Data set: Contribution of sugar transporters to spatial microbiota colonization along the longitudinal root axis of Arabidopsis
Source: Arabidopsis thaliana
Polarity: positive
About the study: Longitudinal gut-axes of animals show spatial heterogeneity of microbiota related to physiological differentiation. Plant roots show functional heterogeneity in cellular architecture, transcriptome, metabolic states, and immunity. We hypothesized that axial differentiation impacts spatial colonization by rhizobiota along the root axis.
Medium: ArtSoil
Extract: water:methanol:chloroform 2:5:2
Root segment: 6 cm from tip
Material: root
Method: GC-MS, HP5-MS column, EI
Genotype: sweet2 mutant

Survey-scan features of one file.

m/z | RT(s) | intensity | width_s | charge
155.1 | 507 | 1.5e3 | 2 | -
145.0 | 507 | 3.6e3 | 2 | -
66.9 | 507 | 2.6e3 | 23 | -
109.0 | 507 | 1.3e3 | 1 | -
183.0 | 507 | 1.1e3 | 2 | -
129.0 | 507 | 6.2e3 | 2 | -
157.0 | 507 | 2.3e3 | 2 | -
173.0 | 508 | 1.4e3 | 2 | -
228.1 | 509 | 6.9e3 | 1 | 1
70.0 | 509 | 4.0e3 | 2 | -
98.0 | 509 | 3.8e3 | 2 | -
125.1 | 509 | 2.9e3 | 1 | -
211.0 | 510 | 2.1e3 | 1 | 1
171.1 | 510 | 4.0e3 | 1 | 1
205.0 | 510 | 1.7e3 | 1 | 1
186.0 | 511 | 1.8e3 | 2 | -
155.0 | 513 | 1.1e3 | 4 | -
117.0 | 514 | 6.0e3 | 3 | -
114.0 | 514 | 5.3e3 | 1 | -
116.0 | 514 | 2.3e3 | 2 | -
87.9 | 514 | 1.9e3 | 2 | -
158.0 | 514 | 1.8e3 | 1 | -
262.1 | 514 | 8.1e3 | 1 | 1
172.0 | 514 | 4.1e3 | 1 | -
188.0 | 514 | 3.2e3 | 1 | -
144.0 | 514 | 1.4e3 | 2 | -
128.0 | 514 | 3.0e3 | 2 | -
259.0 | 514 | 3.3e3 | 2 | 1
189.0 | 514 | 1.9e3 | 2 | -
180.0 | 515 | 2.7e3 | 2 | -
271.1 | 515 | 1.3e3 | 1 | -
135.9 | 515 | 1.1e3 | 2 | -
240.0 | 516 | 1.9e3 | 2 | -
201.1 | 516 | 1.7e3 | 2 | 1
232.1 | 517 | 3.5e3 | 1 | -
233.0 | 517 | 1.2e3 | 1 | -
142.0 | 517 | 1.1e3 | 2 | -
260.1 | 517 | 1.8e3 | 1 | -
258.0 | 517 | 1.4e3 | 2 | -
156.1 | 518 | 4.7e3 | 2 | -
